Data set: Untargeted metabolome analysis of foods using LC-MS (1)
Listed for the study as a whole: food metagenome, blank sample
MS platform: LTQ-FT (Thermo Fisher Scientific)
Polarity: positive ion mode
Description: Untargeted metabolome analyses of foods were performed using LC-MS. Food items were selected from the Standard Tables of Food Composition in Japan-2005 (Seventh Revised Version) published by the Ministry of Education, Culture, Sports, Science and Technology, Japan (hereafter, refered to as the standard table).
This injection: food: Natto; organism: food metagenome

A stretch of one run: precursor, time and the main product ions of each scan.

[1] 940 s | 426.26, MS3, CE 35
{"msms": {"409.2166": 7.04,"408.2121": 4.54,"224.1277": 100.00,"203.2694": 5.24,"196.1548": 34.64}}

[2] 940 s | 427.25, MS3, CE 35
{"msms": {"409.3707": 12.92,"314.1856": 6.48,"203.1311": 100.00}}

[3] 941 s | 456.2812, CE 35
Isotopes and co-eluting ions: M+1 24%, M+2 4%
{"msms": {"244.1183": 100.00,"227.0713": 3.17}}

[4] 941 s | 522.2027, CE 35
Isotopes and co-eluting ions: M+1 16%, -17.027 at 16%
{"msms": {"513.9850": 3.46,"504.7369": 94.97,"503.2983": 18.55,"486.8472": 100.00,"485.4132": 8.42,"458.2822": 4.55,"435.4555": 3.42,"373.1786": 13.11,"342.8770": 4.74,"324.9739": 26.25,"324.1371": 3.29,"162.8125": 3.31}}

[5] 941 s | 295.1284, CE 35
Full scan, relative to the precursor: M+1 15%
{"msms": {"286.7539": 5.73,"285.8524": 3.99,"277.0902": 100.00,"260.1701": 15.60,"249.1492": 25.66,"248.1705": 5.04,"148.0598": 94.73,"129.8786": 12.16,"120.0138": 91.85}}

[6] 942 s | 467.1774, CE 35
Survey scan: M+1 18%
{"msms": {"457.9936": 6.04,"449.2017": 100.00,"431.2314": 36.52,"403.2214": 21.46,"385.1407": 4.36,"364.6523": 3.25,"320.1786": 50.20,"303.1966": 3.48,"302.1113": 12.08,"283.9866": 3.27,"263.1279": 5.62,"217.1568": 8.84,"205.0477": 7.10}}

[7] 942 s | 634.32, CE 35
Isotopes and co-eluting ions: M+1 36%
{"msms": {"617.3635": 40.80,"616.1811": 39.43,"599.4772": 6.62,"532.3142": 28.34,"521.1494": 3.57,"518.2802": 3.73,"488.3303": 8.84,"471.2312": 5.15,"403.0632": 3.61,"391.0410": 13.27,"358.3355": 63.72,"357.7295": 5.18,"341.2150": 14.28,"340.2793": 10.67,"324.2457": 5.26,"244.1034": 100.00,"227.1607": 4.44}}

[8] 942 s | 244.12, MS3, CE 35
{"msms": {"227.0643": 91.75,"226.2120": 11.58,"147.0170": 100.00,"130.0822": 11.02}}

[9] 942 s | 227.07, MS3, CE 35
{"msms": {"199.1327": 100.00,"165.1687": 10.52,"116.1660": 11.79,"69.9250": 8.67}}

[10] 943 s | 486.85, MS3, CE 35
{"msms": {"470.7043": 11.71,"469.3344": 10.91,"468.7206": 15.93,"459.3142": 6.88,"458.1064": 100.00,"456.2107": 13.81,"443.0007": 15.87,"441.4756": 19.59,"438.1668": 15.16,"324.8991": 39.77,"323.2423": 12.32,"279.0860": 49.39,"257.9440": 8.06,"170.9647": 10.28}}

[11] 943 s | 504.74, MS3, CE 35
{"msms": {"498.1284": 13.95,"487.1877": 53.91,"486.2858": 68.65,"476.5233": 51.66,"471.2818": 10.99,"467.8799": 8.73,"458.3338": 20.69,"444.5319": 100.00,"417.4132": 22.99,"391.2658": 19.20,"373.1691": 23.69,"372.1395": 12.00,"358.2032": 20.41,"357.3806": 26.66,"354.9323": 50.68,"322.1678": 83.35,"317.8066": 53.32,"261.2570": 10.08}}

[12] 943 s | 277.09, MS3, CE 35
{"msms": {"260.1550": 100.00,"258.9100": 6.98,"249.0695": 90.82,"217.1356": 3.24,"192.1798": 5.62,"167.9356": 4.28,"148.0116": 5.66,"129.9684": 3.28,"119.9635": 81.15}}

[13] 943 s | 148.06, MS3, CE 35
{"msms": {"129.9675": 100.00,"102.0078": 14.15}}

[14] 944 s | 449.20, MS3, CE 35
{"msms": {"432.4191": 6.29,"431.2787": 100.00,"421.2647": 3.84,"413.0847": 4.32,"404.0880": 3.71,"403.3080": 22.11,"385.3072": 4.87,"330.2302": 8.30,"302.2356": 13.34}}

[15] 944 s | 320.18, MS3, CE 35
{"msms": {"302.1674": 100.00,"284.0181": 22.34,"263.1653": 13.09,"245.2313": 4.86,"148.1036": 7.32,"120.0521": 36.21}}

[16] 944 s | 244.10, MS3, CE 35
{"msms": {"227.1327": 67.09,"226.0823": 7.61,"147.0541": 100.00,"129.9893": 7.16}}

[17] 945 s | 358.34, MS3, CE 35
{"msms": {"341.1813": 56.84,"340.2046": 100.00,"324.2913": 7.23,"323.1873": 14.81,"244.2345": 47.51,"199.9426": 3.51,"147.0317": 7.10}}

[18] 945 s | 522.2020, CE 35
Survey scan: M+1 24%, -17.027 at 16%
{"msms": {"513.7532": 3.79,"512.6782": 3.50,"504.7205": 89.70,"503.9314": 4.18,"503.2826": 14.65,"486.8220": 100.00,"485.2999": 3.72,"435.3995": 3.12,"373.1144": 12.34,"342.8061": 11.51,"324.8347": 24.10}}

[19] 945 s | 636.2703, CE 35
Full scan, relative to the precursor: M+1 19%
{"msms": {"618.4261": 24.24,"617.5430": 20.64,"616.7057": 5.81,"600.2070": 5.89,"533.2497": 7.43,"504.9057": 8.12,"489.2900": 7.48,"487.1191": 48.46,"486.5159": 22.13,"359.2617": 9.27,"358.2918": 10.16,"342.9315": 15.73,"341.1376": 5.85,"324.8779": 100.00,"324.1863": 13.77,"288.7209": 8.33,"245.2398": 16.09,"244.2576": 23.50}}

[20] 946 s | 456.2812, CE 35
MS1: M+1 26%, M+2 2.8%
{"msms": {"245.1038": 13.45,"244.1426": 100.00}}

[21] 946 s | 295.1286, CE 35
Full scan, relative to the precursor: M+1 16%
{"msms": {"285.9743": 3.67,"277.0816": 93.65,"260.1364": 14.98,"249.1065": 23.32,"248.0783": 5.44,"147.9281": 100.00,"129.8782": 7.90,"120.0297": 93.95}}

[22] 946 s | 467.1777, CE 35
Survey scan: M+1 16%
{"msms": {"449.2884": 100.00,"431.1565": 47.80,"403.3302": 12.89,"320.1538": 48.68,"302.2285": 8.75,"263.0443": 5.34,"217.1371": 9.06,"205.0394": 8.88,"187.0098": 3.34}}

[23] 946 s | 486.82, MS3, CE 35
{"msms": {"458.1311": 100.00,"456.1607": 8.11,"450.0749": 6.31,"440.1019": 9.16,"373.2487": 13.35,"325.2943": 27.81,"314.8657": 7.97,"309.3653": 8.05,"302.1535": 17.20,"258.2189": 27.12,"245.1963": 11.05,"229.0697": 7.37}}

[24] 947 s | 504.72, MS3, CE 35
{"msms": {"488.0716": 33.40,"487.3252": 61.38,"486.5329": 100.00,"468.4917": 28.91,"458.1928": 35.35,"438.0558": 26.00,"417.5546": 52.78,"400.2886": 25.98,"391.3985": 29.17,"372.9554": 31.84,"355.3108": 38.96,"343.2387": 39.38,"338.4400": 30.57,"337.2556": 31.57,"323.3636": 52.64,"318.1451": 84.13,"305.4447": 31.13,"279.2343": 30.86}}

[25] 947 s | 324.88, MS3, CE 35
{"msms": {"308.2002": 76.51,"288.9059": 25.17,"246.7050": 15.75,"163.1480": 100.00}}

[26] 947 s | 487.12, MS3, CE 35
{"msms": {"325.0934": 100.00}}

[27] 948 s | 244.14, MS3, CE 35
{"msms": {"227.0824": 93.16,"226.0338": 8.08,"146.9591": 100.00,"130.0320": 11.43}}

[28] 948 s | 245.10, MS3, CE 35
{"msms": {"228.1889": 100.00,"227.1796": 13.43,"147.9542": 67.04,"146.8714": 53.27,"131.0114": 7.41,"130.0005": 8.34}}

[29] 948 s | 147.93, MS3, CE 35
{"msms": {"129.9903": 100.00,"101.9578": 25.63,"83.8984": 3.24}}

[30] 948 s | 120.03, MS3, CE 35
{"msms": {"103.0241": 72.17,"93.1450": 100.00}}

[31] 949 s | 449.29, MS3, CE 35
{"msms": {"432.1932": 3.92,"431.1534": 100.00,"403.2495": 27.10,"385.2589": 7.53,"330.1867": 5.77,"320.2888": 3.46,"302.1189": 12.62}}

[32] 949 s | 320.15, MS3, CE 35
{"msms": {"302.0977": 100.00,"284.1146": 23.83,"275.0157": 4.02,"262.9943": 6.85,"148.0362": 10.53,"119.9242": 26.81}}

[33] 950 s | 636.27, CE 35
{"msms": {"618.4238": 11.19,"617.6636": 16.05,"600.3449": 4.56,"593.7682": 4.29,"533.2618": 4.84,"525.1013": 3.78,"486.9802": 52.98,"486.2311": 4.75,"359.4269": 5.49,"358.2971": 11.89,"342.7720": 7.42,"340.9684": 3.53,"324.8727": 100.00,"304.1034": 3.31,"289.0683": 4.23,"271.1194": 3.84,"245.1838": 10.33,"244.2920": 11.30}}

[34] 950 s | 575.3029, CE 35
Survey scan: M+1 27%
{"msms": {"559.2933": 6.47,"558.3073": 46.34,"557.3404": 100.00,"540.3443": 6.52,"539.2117": 6.27,"444.2477": 18.88,"443.2388": 85.21,"425.2667": 7.22,"350.1742": 6.30,"349.1558": 37.62,"342.1442": 6.71,"332.2271": 4.28,"331.1501": 23.86,"330.0822": 4.12,"313.1590": 5.64,"234.0568": 8.20,"227.0358": 4.79,"217.0067": 6.29}}

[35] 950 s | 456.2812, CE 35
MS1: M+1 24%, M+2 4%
{"msms": {"245.2020": 11.22,"244.0842": 100.00}}

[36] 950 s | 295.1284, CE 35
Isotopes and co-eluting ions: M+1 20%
{"msms": {"286.3484": 4.30,"277.0650": 87.55,"260.1204": 13.10,"249.2172": 16.69,"147.9246": 100.00,"130.0553": 11.08,"120.0243": 83.01}}

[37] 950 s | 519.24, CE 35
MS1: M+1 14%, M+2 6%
{"msms": {"502.2542": 35.99,"501.2877": 100.00,"500.5655": 12.18,"484.2791": 59.13,"483.2842": 58.74,"474.1973": 6.59,"466.3386": 5.64,"456.2259": 44.31,"455.4418": 10.98,"409.8224": 13.24,"388.1561": 14.71,"371.1501": 15.75,"370.1541": 28.81,"352.2222": 3.37,"342.1489": 4.32,"333.2732": 3.50,"246.1044": 3.59}}

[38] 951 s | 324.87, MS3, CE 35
{"msms": {"308.2130": 66.11,"221.8181": 100.00,"163.0056": 23.73,"126.7947": 74.07}}

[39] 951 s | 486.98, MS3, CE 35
{"msms": {"470.4010": 88.92,"324.9332": 100.00}}

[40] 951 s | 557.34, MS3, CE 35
{"msms": {"540.2917": 15.47,"539.2925": 11.00,"444.2357": 10.01,"443.3828": 4.79,"331.1973": 100.00,"314.1317": 4.01,"313.1570": 4.23,"285.1308": 6.57,"227.2120": 4.54,"226.5316": 4.39}}

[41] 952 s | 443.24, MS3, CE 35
{"msms": {"425.2345": 20.12,"415.2181": 6.88,"397.1921": 4.90,"342.2496": 25.15,"330.1321": 25.29,"312.1287": 3.88,"227.0894": 17.59,"217.0267": 100.00,"198.9460": 7.27}}

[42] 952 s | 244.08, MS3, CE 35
{"msms": {"227.1569": 94.09,"226.0621": 10.04,"147.0409": 100.00,"130.0223": 10.54}}

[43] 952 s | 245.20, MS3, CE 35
{"msms": {"228.1322": 100.00,"227.0477": 8.39,"199.2498": 3.17,"148.0462": 51.32,"147.0083": 45.00}}

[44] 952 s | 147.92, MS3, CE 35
{"msms": {"129.9836": 100.00,"101.9335": 15.78}}

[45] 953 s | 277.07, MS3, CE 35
{"msms": {"260.0370": 82.91,"259.1010": 10.72,"249.0945": 83.79,"185.6165": 3.61,"166.0885": 4.13,"147.8731": 5.21,"119.9140": 100.00}}

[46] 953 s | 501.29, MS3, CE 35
{"msms": {"484.2416": 88.77,"483.2713": 100.00,"466.2454": 5.23,"465.4268": 5.21,"456.1711": 27.76,"455.0700": 5.93,"409.7788": 34.35,"401.1067": 4.85,"371.2728": 7.47,"370.0996": 23.40,"246.2499": 4.90,"202.0909": 3.38}}

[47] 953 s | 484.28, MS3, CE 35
{"msms": {"466.1797": 23.32,"456.1691": 100.00,"455.1650": 3.44,"438.1882": 10.24,"371.1507": 34.57}}

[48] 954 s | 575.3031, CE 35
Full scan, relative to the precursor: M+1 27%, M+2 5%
{"msms": {"559.2850": 5.87,"558.3159": 49.56,"557.3312": 100.00,"540.3374": 5.50,"539.3336": 4.13,"444.2584": 19.31,"443.2542": 90.77,"425.1951": 8.47,"350.2373": 5.99,"349.1459": 40.99,"342.2135": 9.52,"332.1678": 4.73,"331.1249": 26.68,"330.0685": 4.87,"313.1893": 6.27,"234.1756": 6.72,"227.0942": 3.91,"217.0793": 9.57}}

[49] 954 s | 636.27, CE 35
{"msms": {"619.3320": 7.89,"618.3016": 40.14,"617.3123": 32.20,"533.3408": 12.48,"516.2929": 8.61,"486.9618": 57.62,"391.3602": 8.57,"359.1884": 24.50,"358.1141": 22.91,"343.0033": 9.34,"342.1650": 6.99,"341.3046": 10.67,"340.3099": 7.53,"325.0555": 100.00,"324.4004": 18.59,"304.0828": 7.67,"245.2029": 20.61,"244.1021": 52.15}}

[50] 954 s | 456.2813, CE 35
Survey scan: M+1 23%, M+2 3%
{"msms": {"245.1059": 16.37,"244.0879": 100.00}}

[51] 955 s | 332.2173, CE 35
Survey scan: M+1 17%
{"msms": {"323.3665": 4.56,"322.7011": 4.92,"314.2533": 81.74,"243.0385": 100.00,"227.1020": 4.37,"219.0650": 5.58,"215.0351": 3.71,"213.0419": 97.46,"185.0395": 10.77,"157.0105": 3.03}}

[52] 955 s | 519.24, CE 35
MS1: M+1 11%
{"msms": {"509.8788": 7.90,"502.3559": 31.64,"501.3071": 100.00,"484.1880": 61.87,"483.3008": 56.84,"474.2784": 5.71,"466.2874": 4.36,"456.1639": 45.65,"455.3752": 8.81,"438.1714": 3.21,"410.0596": 17.32,"388.2535": 17.42,"371.2202": 13.57,"370.1005": 28.00,"352.2039": 3.85,"333.3110": 3.12,"327.2800": 3.18,"246.1405": 3.41}}

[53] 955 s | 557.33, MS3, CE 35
{"msms": {"540.3122": 24.10,"539.3255": 17.79,"444.4412": 6.85,"443.7304": 4.93,"427.2391": 4.08,"331.1918": 100.00,"314.2676": 9.61,"313.0628": 7.17,"285.2852": 6.48,"244.0219": 5.64,"227.1642": 5.09}}

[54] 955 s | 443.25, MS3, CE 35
{"msms": {"425.2803": 43.46,"415.1919": 8.24,"342.3159": 30.20,"330.2409": 31.01,"312.1906": 3.50,"227.1368": 32.32,"217.0563": 100.00,"198.9863": 13.45,"129.9777": 3.72}}

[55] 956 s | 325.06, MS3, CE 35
{"msms": {"222.1541": 60.89,"163.2345": 26.76,"127.1013": 100.00,"79.4585": 22.34}}

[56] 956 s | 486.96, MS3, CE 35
{"msms": {"325.1107": 100.00,"145.1362": 26.25}}

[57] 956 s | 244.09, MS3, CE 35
{"msms": {"227.0708": 89.26,"226.0683": 8.70,"146.9727": 100.00,"129.9436": 10.50}}

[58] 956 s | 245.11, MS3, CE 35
{"msms": {"228.1608": 100.00,"227.0822": 20.34,"198.9010": 3.97,"148.0319": 55.91,"146.9968": 74.85,"130.9755": 6.26,"129.9898": 12.01}}

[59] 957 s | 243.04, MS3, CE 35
{"msms": {"215.1452": 100.00}}

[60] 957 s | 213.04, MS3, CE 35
{"msms": {"185.1216": 100.00}}
